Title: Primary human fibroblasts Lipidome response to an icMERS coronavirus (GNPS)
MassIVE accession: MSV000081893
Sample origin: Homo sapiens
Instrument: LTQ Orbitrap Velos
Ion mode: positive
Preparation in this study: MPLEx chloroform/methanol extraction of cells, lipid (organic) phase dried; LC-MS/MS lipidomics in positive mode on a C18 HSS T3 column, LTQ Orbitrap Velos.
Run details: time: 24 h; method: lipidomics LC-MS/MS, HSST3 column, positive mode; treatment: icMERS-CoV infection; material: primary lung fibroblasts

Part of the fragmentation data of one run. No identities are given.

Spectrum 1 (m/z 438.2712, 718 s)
```text
338.271	103
393.305	173
421.257	999
```

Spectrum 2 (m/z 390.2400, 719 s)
```text
306.252	999
307.208	187
362.312	56
372.310	181
```

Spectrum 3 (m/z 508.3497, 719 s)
```text
116.107	88
116.143	120
135.080	195
140.142	54
164.109	41
173.096	133
175.947	64
223.132	999
235.131	49
242.932	48
276.231	82
291.192	66
296.993	41
309.201	59
313.363	40
353.946	44
489.944	69
490.947	183
```

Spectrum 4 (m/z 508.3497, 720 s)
```text
223.114	166
421.345	50
490.398	117
491.369	999
```

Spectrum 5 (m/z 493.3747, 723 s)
```text
102.079	621
123.125	62
209.129	45
215.094	50
267.179	46
273.187	70
353.299	41
375.288	43
380.310	42
381.273	100
392.186	999
399.335	41
417.330	251
419.411	59
431.390	47
433.341	243
435.365	252
447.278	86
448.274	141
457.361	108
458.344	107
461.250	120
475.272	575
476.299	412
484.945	51
```

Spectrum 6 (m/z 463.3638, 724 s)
```text
347.405	50
351.420	88
361.323	43
373.338	43
375.363	53
376.417	828
389.333	65
390.413	180
399.401	44
403.352	163
405.297	146
407.375	114
417.377	80
427.478	108
431.262	300
445.315	685
446.196	999
```

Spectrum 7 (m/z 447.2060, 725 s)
```text
165.031	80
241.062	31
297.125	62
353.187	435
391.143	227
447.205	999
```

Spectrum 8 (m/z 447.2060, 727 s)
```text
353.218	621
391.179	999
429.360	79
431.198	107
```

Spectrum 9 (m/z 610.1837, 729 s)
```text
149.045	198
167.055	56
221.084	278
239.094	178
266.998	43
281.051	141
285.009	342
299.061	254
344.976	53
355.069	999
400.984	123
415.036	105
418.995	88
```

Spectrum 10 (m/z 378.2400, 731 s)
```text
102.091	68
109.039	34
126.066	8
140.107	11
186.148	12
193.097	49
194.081	15
209.128	11
210.122	109
211.107	32
266.184	69
277.154	21
292.202	10
293.205	29
294.181	185
295.165	71
302.186	21
303.189	79
304.192	16
359.252	26
378.236	999
```

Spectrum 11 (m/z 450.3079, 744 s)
```text
102.128	128
115.075	48
169.133	62
170.141	115
204.139	46
237.092	44
239.106	97
260.990	58
308.196	661
348.228	110
366.239	157
374.243	378
377.262	70
392.253	999
432.279	42
```

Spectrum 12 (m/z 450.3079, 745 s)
```text
376.424	44
377.327	55
387.120	62
392.339	999
394.158	76
408.372	47
431.482	53
432.368	280
433.332	148
```

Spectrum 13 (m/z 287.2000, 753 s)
```text
191.148	139
213.130	53
227.182	91
229.271	47
231.147	91
241.259	80
245.166	59
251.206	42
259.215	97
269.237	999
287.196	123
```

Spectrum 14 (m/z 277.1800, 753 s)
```text
93.070	60
95.085	177
109.101	146
113.060	51
119.085	41
121.101	40
135.116	51
137.096	292
149.059	511
149.096	51
155.106	999
165.054	64
175.111	43
219.137	58
221.117	359
259.169	181
259.205	82
277.176	828
```

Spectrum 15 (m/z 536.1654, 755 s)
```text
149.045	500
167.055	150
221.084	103
223.063	101
239.094	63
281.051	589
299.061	999
326.965	47
341.017	82
344.975	201
359.028	153
415.036	446
```

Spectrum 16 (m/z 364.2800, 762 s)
```text
123.042	40
149.052	73
229.173	43
247.169	62
248.200	115
266.243	138
272.295	108
273.274	88
290.151	182
291.239	110
303.315	40
304.242	82
306.308	64
308.235	104
318.216	79
319.298	78
321.076	51
322.121	55
323.249	62
329.234	117
332.336	134
333.197	55
346.251	987
347.279	999
364.280	636
```

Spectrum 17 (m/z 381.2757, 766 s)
```text
123.157	46
149.028	41
259.121	61
279.285	42
319.343	45
321.218	208
323.357	94
335.243	153
336.229	43
337.142	85
339.220	46
345.368	132
349.256	183
363.312	999
364.329	135
381.276	476
```

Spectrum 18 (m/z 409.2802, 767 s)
```text
215.238	61
277.208	67
283.229	144
287.111	54
293.140	63
307.263	78
309.185	55
321.133	158
333.284	50
335.260	78
337.276	42
347.362	42
349.278	137
351.236	130
353.239	78
363.242	110
365.298	42
367.255	87
373.380	130
377.304	160
390.475	96
391.307	999
392.267	198
```

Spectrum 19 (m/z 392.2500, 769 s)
```text
306.257	58
307.254	184
308.248	227
374.317	999
374.995	52
```

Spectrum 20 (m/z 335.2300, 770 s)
```text
217.157	55
233.108	45
265.163	163
277.189	53
289.258	58
299.185	59
303.239	210
317.216	999
318.098	42
```

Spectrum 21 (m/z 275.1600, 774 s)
```text
149.067	69
153.112	59
163.169	60
175.189	47
177.203	50
189.127	70
191.033	131
201.042	72
203.162	44
205.162	90
215.204	104
217.186	120
219.025	300
229.189	291
231.221	73
233.118	354
239.265	41
247.211	151
257.127	999
258.090	151
```

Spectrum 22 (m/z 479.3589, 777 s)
```text
366.333	60
367.281	40
391.482	45
392.293	999
419.395	57
421.309	71
461.372	192
462.306	50
479.353	148
```

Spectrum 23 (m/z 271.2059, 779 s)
```text
119.109	56
133.165	40
137.038	43
145.150	56
147.071	74
161.089	55
163.112	72
165.151	41
171.118	52
183.139	43
187.121	117
197.144	72
201.116	82
211.183	73
213.235	50
215.202	241
225.261	53
227.199	120
229.207	147
235.210	86
243.245	503
243.903	48
253.243	999
254.214	92
271.207	226
```

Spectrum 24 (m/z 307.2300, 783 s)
```text
123.140	78
175.085	53
223.174	76
243.224	41
249.220	47
251.260	40
261.305	56
271.197	244
275.266	53
289.257	999
290.090	55
```

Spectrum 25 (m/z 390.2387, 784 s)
```text
306.250	999
307.191	195
362.313	54
```

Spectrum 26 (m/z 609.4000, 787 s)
```text
227.202	54
355.147	273
591.521	46
592.637	235
601.049	999
```

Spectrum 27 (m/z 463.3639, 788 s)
```text
187.149	42
235.147	46
291.184	44
333.303	57
349.277	67
351.320	40
361.262	63
365.334	48
375.349	91
376.313	573
387.439	43
389.310	93
390.234	67
399.288	121
403.209	176
404.276	44
405.365	244
407.192	85
417.445	80
418.298	113
419.444	44
427.389	97
431.258	204
444.524	57
445.366	999
446.225	960
454.804	436
```

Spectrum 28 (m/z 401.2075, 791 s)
```text
251.256	45
265.090	267
271.271	62
281.145	43
283.169	51
317.320	41
327.305	43
341.287	78
343.317	88
344.212	80
345.143	394
355.272	59
359.275	40
365.373	126
366.304	41
369.235	999
373.122	41
383.261	920
384.243	192
```

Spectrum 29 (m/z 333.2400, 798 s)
```text
149.070	58
211.099	77
233.194	165
255.225	83
257.185	56
259.222	48
273.285	184
275.188	104
287.246	98
297.266	69
305.219	44
315.263	999
316.314	50
```

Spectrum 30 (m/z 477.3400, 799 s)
```text
365.355	40
390.309	999
417.334	65
419.359	66
433.135	55
439.414	47
445.354	67
459.374	240
460.378	122
468.856	44
```

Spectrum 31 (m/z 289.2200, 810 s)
```text
149.074	49
167.056	64
215.125	52
219.152	45
229.186	121
231.205	41
233.140	61
243.194	179
247.166	72
253.187	95
261.257	52
271.207	999
```

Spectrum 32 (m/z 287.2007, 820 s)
```text
161.162	42
177.161	49
191.091	45
203.079	51
211.125	44
213.207	69
215.178	44
217.228	52
225.108	45
227.173	195
229.236	44
231.190	87
241.172	332
243.188	229
245.185	161
251.167	80
259.205	345
269.206	999
287.204	133
```

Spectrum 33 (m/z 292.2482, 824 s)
```text
83.106	42
85.097	100
113.018	534
131.042	999
135.117	50
149.054	71
151.093	59
169.063	252
170.067	305
171.094	46
191.195	66
221.232	49
222.141	56
233.220	40
236.201	70
274.179	551
275.203	233
```

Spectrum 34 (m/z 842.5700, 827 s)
```text
90.063	114
121.065	189
122.068	52
131.070	117
133.086	999
134.089	241
135.090	53
147.080	152
148.083	61
149.096	65
165.091	152
166.094	65
175.096	54
177.112	192
178.115	61
227.200	92
233.190	376
234.193	260
235.196	69
259.205	47
277.216	429
278.219	378
279.222	152
```

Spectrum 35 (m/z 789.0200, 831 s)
```text
102.067	117
113.060	49
117.091	103
121.065	259
124.080	78
131.070	124
133.086	999
134.089	47
147.080	144
149.096	98
163.111	47
165.090	144
175.096	66
177.112	252
184.073	54
247.205	439
248.208	67
273.221	43
291.231	316
292.234	53
```

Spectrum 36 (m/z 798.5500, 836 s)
```text
90.063	119
117.091	42
121.065	186
122.068	63
131.070	115
133.086	999
134.089	269
135.090	57
147.080	148
148.083	61
149.095	58
165.090	170
166.094	81
175.096	60
177.112	207
178.115	80
207.997	54
209.116	55
227.200	158
233.189	344
234.193	287
235.196	85
259.205	58
260.208	42
277.216	434
278.219	405
279.222	174
```

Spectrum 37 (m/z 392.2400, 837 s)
```text
290.181	43
306.181	151
307.184	470
308.186	821
374.242	138
392.244	999
```

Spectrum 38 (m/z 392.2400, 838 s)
```text
289.183	59
290.194	128
306.201	97
307.197	297
308.215	602
309.147	78
364.278	43
374.297	999
374.951	43
```

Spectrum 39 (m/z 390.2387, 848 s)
```text
306.250	999
307.203	196
362.325	55
```

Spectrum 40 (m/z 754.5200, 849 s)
```text
90.063	104
121.065	185
122.068	54
131.070	105
133.086	999
134.089	265
135.090	62
147.080	123
148.084	55
149.096	52
165.091	170
166.094	90
175.096	53
177.112	218
178.115	86
191.106	46
209.117	51
227.200	161
233.190	312
234.193	258
235.196	87
259.206	48
277.216	415
278.219	420
279.222	192
```
